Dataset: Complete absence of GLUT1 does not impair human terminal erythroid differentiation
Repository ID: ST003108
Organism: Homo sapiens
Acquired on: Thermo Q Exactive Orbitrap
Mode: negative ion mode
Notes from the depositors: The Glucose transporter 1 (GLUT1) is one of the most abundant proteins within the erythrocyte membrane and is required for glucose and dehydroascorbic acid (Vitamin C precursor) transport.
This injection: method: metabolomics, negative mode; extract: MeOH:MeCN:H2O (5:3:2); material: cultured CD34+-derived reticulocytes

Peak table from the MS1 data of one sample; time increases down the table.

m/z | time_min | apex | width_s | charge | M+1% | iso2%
276.874 | 4.51 | 1.5e3 | 4 | - | - | -
164.034 | 4.51 | 1.5e3 | 15 | - | - | -
155.946 | 4.51 | 1.5e3 | 17 | - | - | -
804.107 | 4.51 | 1.5e3 | 4 | - | - | -
207.897 | 4.51 | 1.4e3 | 17 | - | - | -
176.883 | 4.52 | 2.1e3 | 8 | - | - | -
116.958 | 4.52 | 1.8e3 | 39 | - | - | -
144.073 | 4.52 | 1.4e3 | 3 | - | - | -
731.177 | 4.53 | 1.8e3 | 35 | - | - | -
377.004 | 4.54 | 2.2e3 | 8 | - | - | -
99.007 | 4.54 | 1.5e3 | 6 | - | - | -
258.921 | 4.55 | 1.7e3 | 18 | - | - | -
305.197 | 4.56 | 1.6e3 | 8 | - | - | -
747.136 | 4.56 | 1.5e3 | 3 | - | - | -
108.044 | 4.58 | 2.0e3 | 14 | - | - | -
133.013 | 4.58 | 1.8e3 | 4 | - | - | -
156.924 | 4.58 | 1.7e3 | 12 | - | - | -
158.892 | 4.58 | 1.1e4 | 3 | - | - | -
91.020 | 4.58 | 1.0e4 | 9 | - | - | -
114.933 | 4.59 | 2.1e4 | 6 | - | - | -
220.936 | 4.59 | 2.0e3 | 19 | - | - | -
222.871 | 4.59 | 1.6e3 | 23 | - | - | -
508.121 | 4.59 | 1.6e3 | 17 | - | - | -
222.915 | 4.59 | 1.5e3 | 4 | - | - | -
118.925 | 4.60 | 9.9e3 | 19 | - | - | -
152.885 | 4.60 | 4.7e3 | 5 | - | - | -
140.985 | 4.60 | 2.1e3 | 10 | - | - | -
228.030 | 4.60 | 1.7e3 | 7 | - | - | -
88.002 | 4.60 | 1.5e3 | 8 | - | - | -
240.064 | 4.61 | 2.2e3 | 5 | - | - | -
113.059 | 4.61 | 1.4e3 | 6 | - | - | -
163.003 | 4.62 | 1.8e3 | 21 | - | - | -
671.099 | 4.63 | 1.9e3 | 18 | 1 | 62 | -
264.856 | 4.63 | 1.6e3 | 7 | - | - | -
684.173 | 4.63 | 1.6e3 | 21 | - | - | -
99.007 | 4.64 | 2.4e3 | 7 | - | - | -
131.016 | 4.64 | 1.6e3 | 12 | - | - | -
162.967 | 4.66 | 1.3e4 | 9 | - | - | -
224.032 | 4.66 | 2.4e3 | 4 | - | - | -
305.197 | 4.66 | 2.0e3 | 5 | - | - | -
181.071 | 4.66 | 2.0e3 | 3 | - | - | -
805.104 | 4.66 | 1.8e3 | 5 | - | - | -
202.952 | 4.66 | 1.7e3 | 14 | - | - | -
306.076 | 4.66 | 1.6e3 | 12 | - | - | -
157.086 | 4.67 | 2.1e4 | 25 | - | - | -
158.892 | 4.67 | 1.1e4 | 12 | - | - | -
125.023 | 4.67 | 2.3e3 | 3 | - | - | -
157.920 | 4.67 | 2.3e3 | 3 | - | - | -
183.102 | 4.67 | 2.1e3 | 28 | - | - | -
168.998 | 4.67 | 2.0e3 | 39 | - | - | -
163.039 | 4.67 | 1.9e3 | 7 | - | - | -
286.934 | 4.67 | 1.9e3 | 4 | - | - | -
234.923 | 4.67 | 1.9e3 | 4 | - | - | -
114.979 | 4.67 | 1.7e3 | 8 | - | - | -
209.849 | 4.67 | 1.6e3 | 12 | - | - | -
176.883 | 4.67 | 1.5e3 | 4 | - | - | -
115.002 | 4.67 | 1.5e3 | 5 | - | - | -
238.884 | 4.67 | 1.5e3 | 11 | - | - | -
189.030 | 4.67 | 1.4e3 | 4 | - | - | -
256.865 | 4.67 | 1.4e3 | 25 | - | - | -
118.941 | 4.68 | 1.8e3 | 13 | - | - | -
151.888 | 4.68 | 1.6e3 | 15 | - | - | -
96.987 | 4.69 | 1.8e3 | 5 | - | - | -
118.040 | 4.70 | 1.8e3 | 20 | - | - | -
248.895 | 4.70 | 1.5e3 | 4 | - | - | -
99.007 | 4.71 | 1.6e3 | 3 | - | - | -
290.924 | 4.72 | 2.1e3 | 12 | - | - | -
113.059 | 4.72 | 1.5e3 | 3 | - | - | -
190.887 | 4.73 | 1.6e3 | 13 | - | - | -
304.964 | 4.74 | 1.6e3 | 7 | - | - | -
138.018 | 4.75 | 9.9e3 | 20 | - | - | -
138.986 | 4.75 | 2.1e3 | 35 | - | - | -
231.021 | 4.75 | 1.6e3 | 18 | - | - | -
133.013 | 4.75 | 1.6e3 | 9 | - | - | -
75.007 | 4.75 | 1.3e4 | 32 | - | - | -
162.967 | 4.75 | 1.2e4 | 15 | - | - | -
167.037 | 4.75 | 5.3e3 | 25 | - | - | -
140.985 | 4.75 | 3.3e3 | 4 | - | - | -
154.061 | 4.75 | 1.5e3 | 7 | - | - | -
641.127 | 4.75 | 1.5e3 | 27 | - | - | -
210.917 | 4.76 | 1.9e3 | 23 | - | - | -
140.985 | 4.77 | 2.6e3 | 3 | - | - | -
142.019 | 4.77 | 1.6e3 | 12 | - | - | -
804.106 | 4.77 | 1.6e3 | 9 | - | - | -
114.933 | 4.78 | 2.1e4 | 14 | - | - | -
91.020 | 4.78 | 9.5e3 | 13 | - | - | -
99.007 | 4.78 | 2.2e3 | 3 | - | - | -
126.904 | 4.79 | 1.8e3 | 17 | - | - | -
817.158 | 4.79 | 1.7e3 | 4 | - | - | -
196.903 | 4.80 | 3.2e3 | 3 | - | - | -
671.099 | 4.80 | 1.7e3 | 5 | - | - | -
125.059 | 4.80 | 1.6e3 | 5 | - | - | -
125.096 | 4.81 | 1.5e3 | 15 | - | - | -
158.892 | 4.81 | 1.1e4 | 5 | - | - | -
201.112 | 4.81 | 2.4e3 | 12 | - | - | -
278.184 | 4.81 | 2.0e3 | 7 | - | - | -
239.077 | 4.81 | 1.8e3 | 7 | - | - | -
158.924 | 4.81 | 1.8e3 | 10 | - | - | -
747.137 | 4.81 | 1.7e3 | 9 | - | - | -
228.030 | 4.81 | 1.5e3 | 7 | - | - | -
118.925 | 4.82 | 7.3e3 | 4 | - | - | -
180.889 | 4.82 | 1.8e3 | 7 | - | - | -
352.945 | 4.83 | 1.9e3 | 14 | - | - | -
168.972 | 4.83 | 1.6e3 | 17 | - | - | -
220.936 | 4.83 | 1.6e3 | 12 | - | - | -
96.983 | 4.83 | 1.5e3 | 6 | - | - | -
130.086 | 4.84 | 1.6e3 | 10 | - | - | -
132.922 | 4.85 | 4.5e3 | 4 | - | - | -
118.925 | 4.86 | 7.8e3 | 3 | - | - | -
99.007 | 4.86 | 2.2e3 | 5 | - | - | -
140.984 | 4.86 | 2.1e3 | 7 | - | - | -
131.016 | 4.86 | 1.5e3 | 10 | - | - | -
113.059 | 4.87 | 1.5e3 | 10 | - | - | -
141.016 | 4.87 | 1.4e4 | 3 | - | - | -
895.154 | 4.87 | 1.5e3 | 5 | - | - | -
326.878 | 4.88 | 1.6e3 | 12 | - | - | -
803.106 | 4.89 | 2.2e3 | 13 | - | - | -
238.884 | 4.89 | 1.6e3 | 8 | - | - | -
228.030 | 4.89 | 1.6e3 | 4 | - | - | -
114.933 | 4.90 | 2.3e4 | 7 | - | - | -
151.050 | 4.90 | 1.5e3 | 15 | - | - | -
150.888 | 4.93 | 1.4e4 | 3 | - | - | -
158.892 | 4.93 | 1.1e4 | 5 | - | - | -
463.113 | 4.93 | 2.0e3 | 45 | - | - | -
445.084 | 4.93 | 1.9e3 | 5 | - | - | -
671.099 | 4.93 | 1.9e3 | 8 | - | - | -
159.047 | 4.93 | 1.8e3 | 5 | - | - | -
324.914 | 4.93 | 1.8e3 | 7 | - | - | -
208.848 | 4.93 | 1.6e3 | 7 | - | - | -
191.107 | 4.93 | 1.5e3 | 7 | - | - | -
99.007 | 4.94 | 2.1e3 | 6 | - | - | -
118.925 | 4.95 | 6.3e3 | 3 | - | - | -
